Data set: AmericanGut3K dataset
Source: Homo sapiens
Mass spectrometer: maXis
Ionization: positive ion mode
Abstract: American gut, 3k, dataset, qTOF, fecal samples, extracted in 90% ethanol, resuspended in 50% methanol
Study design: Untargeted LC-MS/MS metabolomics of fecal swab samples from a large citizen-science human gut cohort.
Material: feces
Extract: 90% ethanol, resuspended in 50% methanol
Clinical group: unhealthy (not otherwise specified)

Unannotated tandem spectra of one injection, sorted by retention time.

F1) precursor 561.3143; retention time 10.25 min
559.5406(15) / 559.3822(100) / 559.3052(10) / 558.4321(5) / 558.3691(5) / 545.4931(4) / 531.4023(5) / 515.3303(13) / 485.2569(7) / 473.2709(5) / 457.2914(9) / 412.2064(5) / 405.3138(5) / 327.3304(5) / 282.2563(6) / 265.2597(6) / 263.2355(8) / 245.2249(8) / 225.1944(6) / 183.1389(4) / 137.1328(7) / 119.0869(7)

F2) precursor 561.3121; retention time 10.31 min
559.5268(15) / 559.4855(6) / 559.3804(100) / 559.2602(5) / 516.3152(5) / 515.3187(21) / 416.2483(5) / 360.2129(6) / 266.2505(5) / 263.2388(7) / 199.1554(7) / 185.1555(5) / 152.1523(4) / 143.1079(11) / 137.0923(4) / 111.0809(7) / 99.0827(4) / 90.9752(5) / 87.0466(5) / 83.0851(4)

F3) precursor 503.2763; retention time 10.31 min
503.2829(100) / 501.5481(3) / 501.3745(10) / 501.3082(5) / 500.5242(4) / 485.3528(6) / 478.3266(5) / 459.2696(4) / 458.2863(7) / 457.2795(10) / 437.2419(5) / 399.2361(3) / 377.2558(3) / 371.1719(3) / 353.2300(6) / 287.9429(5) / 163.1061(8) / 89.0575(4)

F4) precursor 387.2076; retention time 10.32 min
385.2615(100) / 385.2004(31) / 385.0354(35) / 350.0049(26) / 341.1989(60) / 329.1549(21) / 300.1523(32) / 123.1125(28)

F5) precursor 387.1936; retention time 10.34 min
385.2518(100) / 385.2183(23) / 341.1929(41) / 286.1565(33) / 283.1598(23) / 247.7367(27)

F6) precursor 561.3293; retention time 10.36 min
561.3250(100) / 559.5194(14) / 559.4512(4) / 559.3776(89) / 559.0044(4) / 545.4990(4) / 517.3132(4) / 515.3274(6) / 499.9010(5) / 471.3249(4) / 282.2773(11) / 225.1869(6) / 197.1493(6) / 135.1170(5) / 111.1161(4)

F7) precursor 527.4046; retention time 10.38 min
527.4025(100) / 525.2895(47) / 525.2214(9) / 525.1446(13) / 524.9471(7) / 521.9785(7) / 511.3779(9) / 510.3698(6) / 509.4044(9) / 485.3646(5) / 481.2979(7) / 474.0448(7) / 442.9856(7) / 413.2139(6) / 412.3281(5) / 358.1522(7) / 327.2636(8) / 313.2043(11) / 265.2796(8) / 161.0529(14) / 160.9951(5) / 133.0854(8)

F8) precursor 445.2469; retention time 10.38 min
445.2412(100) / 443.4365(4) / 443.2988(33) / 443.2387(8) / 402.2684(5) / 400.2462(3) / 399.2386(9) / 397.3068(5) / 289.2888(4) / 139.0781(5)

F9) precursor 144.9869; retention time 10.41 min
131.9601(19) / 123.9648(4) / 121.9652(100)

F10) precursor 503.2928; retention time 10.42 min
501.3909(22) / 501.3358(50) / 501.3037(20) / 500.3217(18) / 486.4159(18) / 464.9864(22) / 463.3855(25) / 457.2784(100) / 457.2262(24) / 399.2305(19) / 353.2526(32) / 303.1075(23) / 277.1963(20) / 246.0816(17)

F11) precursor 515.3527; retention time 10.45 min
515.3566(100) / 513.3442(21) / 513.2870(4) / 513.2183(5) / 512.4813(6) / 512.4019(5) / 511.9062(6) / 469.1021(6) / 414.3140(5) / 355.1942(6) / 341.1574(5) / 275.2047(5) / 142.9351(9) / 87.0759(5) / 86.9810(7)

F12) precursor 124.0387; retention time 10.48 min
124.0390(100) / 83.0561(34)

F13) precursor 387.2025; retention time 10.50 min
387.1971(100) / 385.2891(11) / 385.2576(22) / 385.1569(4) / 368.3803(3) / 343.0818(3) / 341.1908(8) / 299.1487(4) / 283.1460(5) / 283.0706(4) / 248.2477(4) / 208.0112(5)

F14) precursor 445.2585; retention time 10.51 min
443.2992(100) / 429.2307(19) / 400.2388(29) / 399.2340(24) / 387.6761(17) / 384.2811(18) / 341.1821(17) / 314.1761(20) / 295.1837(20) / 295.1577(20) / 273.2404(15) / 207.0983(23) / 181.1890(18) / 177.0875(19) / 89.0616(16)
